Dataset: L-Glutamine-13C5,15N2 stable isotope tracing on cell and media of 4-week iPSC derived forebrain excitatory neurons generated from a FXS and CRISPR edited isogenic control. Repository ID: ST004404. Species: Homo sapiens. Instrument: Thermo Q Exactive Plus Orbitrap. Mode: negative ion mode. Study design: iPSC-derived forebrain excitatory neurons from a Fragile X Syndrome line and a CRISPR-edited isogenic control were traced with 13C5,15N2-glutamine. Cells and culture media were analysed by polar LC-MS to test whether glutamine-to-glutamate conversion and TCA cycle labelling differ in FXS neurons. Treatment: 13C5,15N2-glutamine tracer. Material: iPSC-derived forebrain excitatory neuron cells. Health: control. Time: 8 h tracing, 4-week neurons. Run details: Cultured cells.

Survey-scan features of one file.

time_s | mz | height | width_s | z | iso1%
131 | 157.051 | 2.9e6 | 20 | 1 | 9
131 | 171.067 | 2.9e6 | 20 | - | -
131 | 105.045 | 2.8e6 | 29 | - | -
131 | 122.035 | 2.6e6 | 11 | 1 | 5
131 | 136.051 | 2.6e6 | 22 | - | -
131 | 82.028 | 2.5e6 | 26 | 1 | 5
131 | 163.062 | 2.4e6 | 11 | 1 | 9
131 | 150.066 | 2.2e6 | 20 | - | -
131 | 186.078 | 2.1e6 | 17 | 1 | 8
131 | 123.055 | 2.1e6 | 133 | 1 | 7
131 | 159.067 | 2.1e6 | 22 | 1 | 10
131 | 82.040 | 2.0e6 | 13 | - | -
131 | 147.067 | 2.0e6 | 20 | 1 | 7
131 | 157.122 | 1.7e6 | 13 | 1 | 14
131 | 90.008 | 1.7e6 | 20 | - | -
131 | 110.035 | 1.6e6 | 11 | - | -
131 | 93.008 | 1.5e6 | 11 | - | -
131 | 144.056 | 1.4e6 | 22 | 1 | 8
131 | 189.077 | 1.4e6 | 20 | 1 | 12
131 | 172.062 | 1.4e6 | 19 | 1 | 9
131 | 198.078 | 1.3e6 | 22 | 1 | 7
131 | 146.071 | 1.3e6 | 20 | - | -
131 | 108.019 | 1.3e6 | 10 | - | -
131 | 177.077 | 1.3e6 | 19 | 1 | 10
131 | 173.082 | 1.2e6 | 20 | - | -
131 | 86.023 | 1.1e6 | 27 | - | -
131 | 146.035 | 1.1e6 | 11 | - | -
131 | 160.051 | 1.1e6 | 19 | - | -
131 | 187.062 | 9.9e5 | 22 | - | -
131 | 161.046 | 9.7e5 | 11 | - | -
131 | 133.040 | 9.6e5 | 19 | - | -
131 | 108.055 | 9.5e5 | 29 | - | -
131 | 202.073 | 9.3e5 | 11 | - | -
131 | 114.018 | 9.3e5 | 11 | - | -
131 | 173.046 | 9.2e5 | 23 | - | -
131 | 190.073 | 8.5e5 | 16 | - | -
131 | 119.024 | 8.4e5 | 22 | - | -
131 | 161.082 | 7.8e5 | 11 | - | -
131 | 225.089 | 7.8e5 | 7 | 1 | 11
133 | 192.048 | 2.2e7 | 10 | 1 | 10
133 | 333.092 | 1.1e7 | 9 | 1 | 17
133 | 289.102 | 4.5e6 | 9 | 1 | 15
134 | 143.107 | 8.6e5 | 14 | - | -
147 | 129.055 | 3.3e7 | 7 | 1 | 6
149 | 106.040 | 1.9e7 | 10 | - | -
149 | 526.166 | 1.0e6 | 5 | 1 | 32
149 | 115.075 | 8.2e5 | 22 | - | -
149 | 285.092 | 6.1e6 | 7 | 2 | 28
149 | 571.191 | 4.2e6 | 7 | 1 | 30
149 | 493.213 | 1.5e6 | 7 | 1 | 28
150 | 513.155 | 1.6e7 | 18 | 1 | 26
152 | 135.044 | 1.4e6 | 23 | - | -
164 | 107.035 | 1.3e7 | 16 | - | -
166 | 106.040 | 3.3e7 | 20 | 1 | 6
166 | 109.039 | 7.4e6 | 91 | 1 | 6
166 | 134.035 | 2.7e6 | 59 | 1 | 8
166 | 136.051 | 2.4e6 | 20 | - | -
166 | 81.044 | 1.8e6 | 83 | - | -
166 | 107.024 | 1.7e6 | 89 | 1 | 5
166 | 175.062 | 1.7e6 | 17 | 1 | 10
166 | 99.019 | 1.7e6 | 33 | - | -
166 | 95.024 | 1.5e6 | 89 | - | -
166 | 162.066 | 1.5e6 | 89 | 1 | 9
166 | 149.046 | 1.2e6 | 7 | - | -
166 | 111.055 | 1.0e6 | 121 | - | -
166 | 98.023 | 9.9e5 | 140 | - | -
166 | 96.055 | 8.7e5 | 89 | - | -
166 | 111.019 | 8.5e5 | 7 | - | -
173 | 115.039 | 1.4e6 | 22 | - | -
180 | 136.051 | 2.2e6 | 40 | - | -
180 | 107.043 | 1.4e6 | 16 | - | -
188 | 353.049 | 1.5e7 | 16 | 1 | 20
188 | 101.060 | 1.5e6 | 35 | 1 | 6
189 | 105.045 | 2.6e6 | 10 | - | -
195 | 121.040 | 2.2e6 | 23 | 1 | 7
195 | 126.935 | 9.4e5 | 16 | - | -
196 | 571.191 | 1.1e6 | 16 | 1 | 26
198 | 285.092 | 1.7e6 | 19 | 2 | 24
202 | 183.066 | 2.5e6 | 14 | 1 | 9
205 | 107.035 | 1.2e7 | 42 | - | -
205 | 162.959 | 1.7e6 | 6 | - | -
205 | 166.053 | 1.4e6 | 200 | 1 | 17
205 | 100.984 | 1.3e6 | 6 | - | -
205 | 237.091 | 1.3e6 | 3 | 1 | 12
205 | 122.966 | 1.1e6 | 6 | - | -
205 | 80.010 | 1.1e6 | 6 | - | -
205 | 228.932 | 9.4e5 | 3 | - | -
216 | 107.035 | 8.7e6 | 10 | - | -
218 | 94.979 | 2.0e6 | 149 | - | -
218 | 87.044 | 1.1e6 | 30 | - | -
222 | 107.035 | 1.2e7 | 20 | - | -
222 | 83.024 | 7.7e6 | 26 | - | -
222 | 145.051 | 6.3e6 | 71 | - | -
222 | 134.035 | 2.9e6 | 29 | - | -
222 | 118.040 | 2.8e6 | 89 | - | -
222 | 105.045 | 2.6e6 | 61 | - | -
222 | 136.051 | 2.4e6 | 27 | 1 | 7
222 | 124.050 | 1.9e6 | 89 | 1 | 6
222 | 107.043 | 1.8e6 | 56 | 1 | 13
222 | 82.040 | 1.8e6 | 59 | - | -
